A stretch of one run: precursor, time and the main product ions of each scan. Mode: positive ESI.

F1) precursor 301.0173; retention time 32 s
#	mass/charge	Relative intensity
1	98.0651	0.02
2	154.0497	0.02
3	157.0872	0.03
4	159.0656	0.02
5	160.0884	0.02
6	171.0433	0.03
7	184.0771	0.04
8	184.9312	0.02
9	185.0822	0.14
10	186.0041	0.02
11	186.0889	0.22
12	187.9146	0.03
13	194.0800	0.02
14	219.0432	0.05
15	221.0586	1.00
16	222.0044	0.02
17	222.0561	0.15
18	223.0544	0.23
19	224.0505	0.04
20	236.1005	0.02
21	241.0903	0.03
22	251.0471	0.02
23	285.0930	0.03
24	292.1172	0.02
25	294.1577	0.02
26	299.0923	0.05
27	299.1518	0.04
28	301.0155	0.17

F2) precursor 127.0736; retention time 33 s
#	mass/charge	Relative intensity
1	81.0695	0.17
2	83.0488	0.11
3	84.9596	0.08
4	85.0281	0.17
5	99.0824	0.10
6	109.0254	0.10
7	109.0671	0.12
8	110.1011	0.12
9	111.0218	0.08
10	120.9544	0.05
11	127.0745	1.00

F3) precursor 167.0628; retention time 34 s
#	mass/charge	Relative intensity
1	84.9582	0.14
2	97.0992	0.04
3	99.0064	0.04
4	103.0514	0.07
5	107.0467	0.03
6	107.0841	0.03
7	111.0436	0.05
8	119.0018	0.04
9	120.0806	1.00
10	121.0845	0.12
11	123.0451	0.04
12	123.0797	0.03
13	131.0468	0.05
14	135.0438	0.03
15	139.0709	0.04
16	143.9986	0.06
17	146.0563	0.04
18	149.0596	0.10
19	155.0408	0.04

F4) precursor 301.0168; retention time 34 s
#	mass/charge	Relative intensity
1	107.0671	0.02
2	110.9751	0.03
3	113.0605	0.02
4	119.0471	0.03
5	125.0211	0.03
6	126.0484	0.03
7	132.0394	0.03
8	148.9918	0.02
9	151.0347	0.03
10	157.0804	0.04
11	167.0737	0.03
12	169.0530	0.04
13	185.0827	0.18
14	186.0903	0.40
15	187.0936	0.12
16	202.1071	0.03
17	204.0249	0.05
18	219.0388	0.04
19	220.0596	0.06
20	220.9778	0.03
21	221.0587	1.00
22	222.0673	0.05
23	223.0553	0.19
24	225.0790	0.03
25	281.1481	0.03
26	283.0917	0.05
27	299.1569	0.03
28	301.0164	0.10

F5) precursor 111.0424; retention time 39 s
#	mass/charge	Relative intensity
1	99.9441	0.04
2	106.0105	0.06
3	111.0439	1.00

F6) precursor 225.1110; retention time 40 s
#	mass/charge	Relative intensity
1	97.0780	0.07
2	109.0616	0.04
3	115.0566	0.06
4	125.0187	0.05
5	126.0496	0.06
6	136.9247	0.07
7	137.0595	0.05
8	148.0339	0.08
9	152.0361	0.07
10	164.1170	0.10
11	165.0646	0.06
12	165.0890	0.13
13	165.1236	0.07
14	167.1392	0.08
15	176.0354	0.07
16	180.1396	0.08
17	181.1518	0.08
18	186.0868	0.05
19	193.0565	0.09
20	203.0782	0.08
21	206.0807	0.06
22	207.0943	0.04
23	207.1351	0.10
24	209.0816	0.09
25	209.1534	0.06
26	216.9807	0.05
27	220.0414	0.05
28	225.1102	1.00

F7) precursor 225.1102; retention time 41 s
#	mass/charge	Relative intensity
1	105.0702	0.06
2	112.0369	0.05
3	115.0813	0.06
4	120.0320	0.07
5	120.0784	0.06
6	126.0795	0.08
7	128.0605	0.07
8	136.9305	0.05
9	143.9422	0.07
10	158.9326	0.06
11	165.0746	0.12
12	167.0572	0.05
13	168.0790	0.07
14	168.1759	0.08
15	169.9540	0.06
16	177.0491	0.07
17	180.0636	0.05
18	181.1459	0.08
19	187.0786	0.07
20	196.1311	0.08
21	202.9901	0.08
22	203.0591	0.08
23	207.0522	0.06
24	207.1014	0.06
25	207.9749	0.06
26	208.0897	0.05
27	221.0103	0.08
28	225.1090	1.00

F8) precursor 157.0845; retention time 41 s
#	mass/charge	Relative intensity
1	95.0884	0.08
2	97.0283	0.07
3	97.0606	0.12
4	98.0652	0.07
5	110.0706	0.15
6	111.0395	0.09
7	113.0580	0.07
8	125.0342	0.10
9	127.0716	0.06
10	128.1148	0.09
11	137.0194	0.09
12	138.0526	0.06
13	138.0964	0.10
14	139.0742	0.07
15	140.1024	0.05
16	141.0916	0.07
17	146.0597	0.07
18	148.9885	0.05
19	157.0840	1.00

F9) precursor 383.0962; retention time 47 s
#	mass/charge	Relative intensity
1	126.0636	0.04
2	137.0588	0.07
3	155.0458	0.06
4	159.0518	0.03
5	163.0707	0.06
6	183.0914	0.06
7	183.1113	0.04
8	191.0030	0.04
9	199.0928	0.04
10	209.0636	0.03
11	213.1126	0.05
12	214.0850	0.03
13	221.0544	0.05
14	225.0750	0.09
15	225.1102	0.21
16	226.0655	0.04
17	251.0914	0.04
18	255.0998	0.03
19	271.0585	0.05
20	301.1156	0.04
21	303.0865	0.05
22	309.1515	0.05
23	316.1230	0.06
24	319.0963	0.09
25	334.1671	0.05
26	341.1228	0.04
27	347.9955	0.05
28	383.0969	1.00

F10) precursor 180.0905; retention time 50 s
#	mass/charge	Relative intensity
1	108.9960	0.05
2	109.0424	0.09
3	113.0591	0.05
4	118.0447	0.08
5	123.0427	0.07
6	124.0218	0.06
7	124.0470	0.13
8	125.1094	0.09
9	134.0966	0.07
10	138.9234	0.04
11	142.0629	0.06
12	147.0414	0.07
13	148.0522	0.08
14	148.9617	0.07
15	151.0324	0.06
16	151.0679	0.05
17	157.0534	0.06
18	162.0824	0.07
19	163.0413	0.06
20	166.0588	0.06
21	171.0847	1.00
22	180.0910	0.37

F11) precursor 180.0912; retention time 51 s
#	mass/charge	Relative intensity
1	83.0482	0.08
2	94.0292	0.05
3	94.0671	0.06
4	97.1103	0.07
5	100.0359	0.08
6	109.0413	0.08
7	119.0407	0.07
8	125.0801	0.05
9	127.0053	0.08
10	133.0620	0.05
11	133.1018	0.07
12	135.0417	0.04
13	144.0618	0.06
14	144.1086	0.04
15	145.0156	0.09
16	148.0512	0.06
17	151.0299	0.04
18	153.0761	0.04
19	157.0142	0.04
20	159.0489	0.14
21	161.0582	0.06
22	162.0807	0.19
23	163.0721	0.04
24	164.0699	0.08
25	171.0272	0.07
26	171.0864	1.00
27	173.0473	0.05
28	180.0910	0.81

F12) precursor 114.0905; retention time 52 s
#	mass/charge	Relative intensity
1	85.0639	0.05
2	86.0919	0.03
3	97.0664	0.12
4	114.0904	1.00

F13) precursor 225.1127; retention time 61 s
#	mass/charge	Relative intensity
1	118.0438	0.62
2	139.1158	0.44
3	149.0995	0.77
4	151.0671	0.44
5	152.0796	0.46
6	155.0451	0.67
7	160.0368	0.67
8	165.0475	0.62
9	179.0824	1.00
10	179.1514	0.69
11	180.9708	0.41
12	181.0513	0.46
13	182.0497	0.62
14	183.0259	0.54
15	195.9799	0.62
16	207.0968	0.41
17	208.1134	0.44
18	213.0309	0.67
19	216.9666	0.69

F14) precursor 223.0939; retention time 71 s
#	mass/charge	Relative intensity
1	110.9748	0.04
2	113.0922	0.05
3	120.0814	0.05
4	125.0992	0.06
5	137.0601	0.04
6	154.9402	0.05
7	167.0719	0.06
8	177.1243	0.06
9	179.1214	0.05
10	180.0752	0.04
11	182.0574	0.05
12	183.1012	0.03
13	187.0931	0.04
14	187.1172	0.03
15	199.0266	0.04
16	207.0581	0.04
17	208.0161	0.03
18	223.0949	1.00

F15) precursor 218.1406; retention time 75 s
#	mass/charge	Relative intensity
1	93.0720	0.05
2	95.0504	0.04
3	95.0858	0.14
4	98.9757	0.03
5	113.0923	0.04
6	118.0864	0.03
7	123.0854	0.03
8	125.0607	0.05
9	127.0755	0.05
10	141.0905	0.08
11	148.0613	0.06
12	148.0837	0.04
13	154.0568	0.08
14	154.0963	0.04
15	155.1073	0.13
16	158.0426	0.04
17	165.0872	0.10
18	166.0384	0.04
19	166.0898	0.04
20	171.0052	0.04
21	173.0106	0.06
22	176.9966	0.03
23	181.0833	0.04
24	183.1016	1.00
25	189.0413	0.05
26	191.0705	0.06
27	201.1067	0.08
28	202.1172	0.08

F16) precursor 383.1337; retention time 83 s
#	mass/charge	Relative intensity
1	82.0402	0.08
2	120.0806	0.06
3	153.0247	0.09
4	171.0274	0.07
5	183.1005	0.29
6	184.1014	0.06
7	197.0838	0.07
8	200.0447	0.09
9	203.1315	0.05
10	205.0414	0.06
11	211.0947	0.09
12	213.0397	0.06
13	214.0800	0.07
14	220.0704	0.14
15	222.9944	0.06
16	223.0950	0.33
17	224.1005	0.10
18	225.1084	0.06
19	231.0594	0.07
20	249.0832	0.09
21	267.1823	0.05
22	308.1098	0.07
23	312.0996	0.06
24	320.1549	0.07
25	347.1008	0.06
26	365.1462	0.09
27	370.1965	0.08
28	383.1350	1.00

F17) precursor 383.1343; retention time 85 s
#	mass/charge	Relative intensity
1	85.1009	0.07
2	168.9806	0.06
3	183.0972	0.19
4	184.1046	0.12
5	194.0534	0.05
6	205.0425	0.06
7	213.0344	0.08
8	219.7662	0.05
9	220.0697	0.05
10	221.0779	0.06
11	223.0950	0.52
12	225.0468	0.05
13	225.1032	0.08
14	233.0485	0.07
15	237.0988	0.05
16	243.1832	0.07
17	251.0157	0.05
18	269.0631	0.08
19	286.2494	0.07
20	301.9963	0.05
21	303.9892	0.07
22	319.0826	0.05
23	337.1812	0.06
24	341.0669	0.05
25	347.1191	0.06
26	365.1516	0.10
27	376.1652	0.09
28	383.1341	1.00

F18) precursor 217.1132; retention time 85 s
#	mass/charge	Relative intensity
1	74.9763	0.04
2	93.0737	0.05
3	99.0398	0.17
4	99.0782	0.05
5	100.0461	0.05
6	109.0228	0.05
7	120.9822	0.04
8	125.0581	0.08
9	127.0700	0.04
10	128.9818	0.04
11	129.0126	0.05
12	137.0932	0.08
13	147.0748	0.04
14	151.0601	0.04
15	153.0217	0.05
16	155.1063	0.08
17	165.0979	0.08
18	181.0640	0.06
19	181.0890	0.13
20	183.1006	1.00
21	184.1053	0.10
22	189.0407	0.07
23	193.0039	0.17
24	199.0910	0.05
25	199.1262	0.04
26	201.1119	0.27
27	205.0562	0.05
28	207.0542	0.08

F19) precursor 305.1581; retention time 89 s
#	mass/charge	Relative intensity
1	98.9698	0.05
2	111.1239	0.06
3	118.0727	0.04
4	128.0615	0.05
5	134.9985	0.04
6	137.0469	0.04
7	139.0787	0.06
8	152.0561	0.05
9	157.0131	0.04
10	164.0430	0.04
11	167.0426	0.07
12	167.1049	0.06
13	169.0402	0.08
14	184.9881	0.04
15	185.0912	0.05
16	193.0455	0.05
17	201.0418	0.05
18	222.0773	0.06
19	229.9508	0.05
20	244.0611	0.04
21	248.0935	0.04
22	254.1428	0.05
23	257.0558	0.04
24	258.0465	0.04
25	262.0666	0.05
26	271.0960	0.04
27	283.0654	0.05
28	305.1586	1.00

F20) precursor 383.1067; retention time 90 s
#	mass/charge	Relative intensity
1	132.0488	0.15
2	147.0381	0.15
3	162.9749	0.14
4	166.0897	0.16
5	169.0821	0.19
6	181.0897	0.34
7	181.1513	0.19
8	182.9539	0.13
9	183.1015	0.42
10	184.0985	0.15
11	200.0433	0.15
12	212.9407	0.18
13	212.9881	0.16
14	216.1071	0.18
15	223.0902	1.00
16	225.0738	0.23
17	225.1073	0.15
18	227.1163	0.13
19	238.1073	0.20
20	276.7782	0.19
21	286.9976	0.16
22	292.0541	0.14
23	296.1132	0.25
24	301.0263	0.22
25	313.1004	0.19
26	339.1454	0.12
27	353.8316	0.22
28	355.1340	0.21

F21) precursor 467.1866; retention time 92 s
#	mass/charge	Relative intensity
1	167.0225	0.09
2	177.0090	0.08
3	181.9820	0.08
4	182.0406	0.08
5	193.0828	0.09
6	210.0795	0.09
7	223.0896	0.06
8	225.1106	0.07
9	251.1193	0.07
10	257.0511	0.11
11	267.1192	0.27
12	267.1653	0.14
13	269.0738	0.07
14	270.1490	0.07
15	275.0832	0.10
16	293.0181	0.06
17	300.0764	0.08
18	304.0175	0.09
19	304.0885	0.12
20	304.9430	0.08
21	305.0190	0.07
22	318.0894	0.08
23	332.6887	0.10
24	346.8428	0.08
25	374.1667	0.07
26	404.1510	0.07
27	422.2053	0.06
28	467.1827	1.00

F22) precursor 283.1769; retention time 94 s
#	mass/charge	Relative intensity
1	89.0395	0.16
2	89.0579	0.99
3	90.0609	0.22
4	107.0714	0.26
5	131.0728	0.18
6	133.0848	1.00
7	134.0911	0.42
8	167.0682	0.19
9	177.0487	0.21
10	177.1124	0.37
11	178.1036	0.22
12	178.1245	0.17
13	186.0652	0.19
14	199.0553	0.17
15	207.1000	0.17
16	223.1103	0.31
17	225.1044	0.21
18	227.0636	0.17
19	230.0557	0.42
20	237.0602	0.18
21	239.1509	0.26
22	242.0102	0.19
23	247.2466	0.19
24	251.0673	0.17
25	261.0099	0.15
26	265.1194	0.17
27	265.1434	0.31
28	281.1360	0.22

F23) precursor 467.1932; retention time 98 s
#	mass/charge	Relative intensity
1	139.0425	0.10
2	151.0757	0.10
3	155.0716	0.07
4	170.9826	0.06
5	183.0555	0.10
6	206.0489	0.08
7	206.0854	0.09
8	206.1115	0.10
9	207.0294	0.06
10	208.0865	0.08
11	223.0931	0.09
12	225.1073	0.08
13	227.1212	0.10
14	253.1120	0.08
15	260.1014	0.07
16	267.1166	0.19
17	269.1371	0.11
18	287.1247	0.07
19	305.1514	0.07
20	309.1412	0.07
21	321.1280	0.09
22	338.1509	0.07
23	386.1658	0.07
24	391.0109	0.07
25	445.0429	0.08
26	456.1761	0.07
27	460.0526	0.08
28	467.1888	1.00

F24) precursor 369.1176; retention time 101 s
#	mass/charge	Relative intensity
1	107.0798	0.07
2	116.0718	0.10
3	127.0731	0.08
4	140.9896	0.11
5	150.0875	0.09
6	154.0910	0.07
7	163.0285	0.07
8	167.0625	0.14
9	170.0526	0.09
10	173.0822	0.09
11	195.0756	0.08
12	195.1045	0.09
13	199.0203	0.07
14	207.0451	0.08
15	209.0694	0.09
16	222.0809	0.07
17	238.0957	0.12
18	250.0760	0.07
19	257.0715	0.15
20	281.0844	0.06
21	289.7845	0.08
22	297.9896	0.13
23	321.1206	0.17
24	322.1246	0.08
25	333.2176	0.09
26	367.1898	0.11
27	367.2389	0.07
28	369.1199	1.00

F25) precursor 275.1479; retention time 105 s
#	mass/charge	Relative intensity
1	80.9161	0.07
2	107.0471	0.05
3	123.0398	0.04
4	125.0928	0.06
5	129.0893	0.04
6	137.1062	0.09
7	139.0744	0.04
8	145.0204	0.04
9	151.1141	0.05
10	158.0584	0.08
11	163.1041	0.08
12	165.0531	0.04
13	166.1288	0.05
14	181.0503	0.06
15	182.0868	0.06
16	183.1071	0.15
17	185.0473	0.05
18	187.1127	0.06
19	198.0718	0.06
20	211.0596	0.05
21	216.9539	0.08
22	220.1335	0.06
23	241.0860	0.04
24	246.0676	0.05
25	251.9958	0.05
26	255.1777	0.07
27	273.1318	0.05
28	275.1476	1.00

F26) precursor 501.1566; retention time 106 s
#	mass/charge	Relative intensity
1	123.0056	0.04
2	127.0373	0.04
3	137.0573	0.33
4	154.9432	0.05
5	185.0774	0.06
6	193.1226	0.04
7	196.9928	0.04
8	230.1446	0.04
9	237.0311	0.06
10	247.0801	0.04
11	252.1285	0.04
12	268.0255	0.04
13	283.1080	0.07
14	283.1645	0.06
15	285.1733	0.08
16	303.1203	0.09
17	317.0869	0.04
18	338.1179	0.04
19	339.1368	0.05
20	379.1625	0.04
21	383.1143	0.05
22	395.1151	0.05
23	400.9131	0.09
24	404.1753	0.06
25	465.1867	0.05
26	472.1023	0.04
27	486.1967	0.04
28	501.1582	1.00

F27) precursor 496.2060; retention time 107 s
#	mass/charge	Relative intensity
1	81.0692	0.06
2	103.0395	0.04
3	134.0438	0.05
4	145.0804	0.04
5	154.0696	0.05
6	170.0571	0.08
7	181.0495	0.05
8	185.0791	1.00
9	186.0860	0.05
10	187.0722	0.05
11	209.0598	0.05
12	211.0511	0.04
13	222.0814	0.04
14	237.1076	0.09
15	239.1102	0.04
16	240.0838	0.06
17	247.0196	0.07
18	251.1240	0.07
19	253.1012	0.05
20	267.1261	0.05
21	297.1704	0.04
22	317.1199	0.16
23	347.1296	0.04
24	369.1100	0.04
25	370.1216	0.05
26	422.1510	0.05
27	466.0883	0.04
28	479.7388	0.05

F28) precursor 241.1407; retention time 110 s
#	mass/charge	Relative intensity
1	113.9672	0.04
2	115.0394	0.06
3	121.1090	0.08
4	151.0341	0.06
5	152.0401	0.06
6	161.0965	0.04
7	163.0765	0.06
8	164.0859	0.06
9	165.1046	0.06
10	167.1017	0.04
11	173.0770	0.04
12	176.0181	0.04
13	182.0795	0.05
14	183.0675	0.06
15	185.0794	0.04
16	197.1320	0.07
17	199.0306	0.05
18	201.0313	0.08
19	205.0918	0.06
20	205.1261	0.08
21	209.0431	0.04
22	210.0312	0.05
23	210.9670	0.06
24	211.0486	0.05
25	219.0506	0.04
26	223.1336	0.04
27	239.0681	0.08
28	241.1409	1.00

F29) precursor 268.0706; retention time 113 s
#	mass/charge	Relative intensity
1	98.9723	0.32
2	102.0572	0.60
3	105.0334	0.39
4	140.9883	0.42
5	165.0580	0.63
6	167.1044	0.46
7	170.1305	0.39
8	175.1144	0.40
9	185.1144	0.53
10	187.0716	0.44
11	191.0283	0.39
12	198.0649	0.56
13	203.0597	0.47
14	205.0842	0.40
15	209.0931	0.35
16	209.1219	0.56
17	229.1400	0.35
18	232.0505	0.37
19	233.0894	0.35
20	234.9865	0.40
21	239.1489	0.44
22	245.0946	0.32
23	249.0709	0.61
24	250.1070	0.40
25	251.0994	0.40
26	258.1043	0.37
27	259.0671	1.00
28	260.0807	0.63

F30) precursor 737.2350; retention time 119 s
#	mass/charge	Relative intensity
1	97.0273	0.04
2	139.0478	0.03
3	153.0524	0.05
4	185.0820	0.37
5	186.0836	0.07
6	196.0772	0.03
7	227.0916	0.04
8	257.1413	0.04
9	259.0636	0.09
10	268.0729	0.06
11	295.0522	0.03
12	315.0551	0.04
13	340.0898	0.04
14	351.0766	0.03
15	366.1077	0.04
16	385.1061	0.03
17	403.0924	0.07
18	404.0985	0.04
19	427.0923	0.03
20	432.1207	0.05
21	453.1366	0.06
22	498.1492	1.00
23	498.6514	0.70
24	499.1523	0.20
25	501.1732	0.09
26	502.1377	0.05
27	517.1183	0.13
28	737.2411	0.06
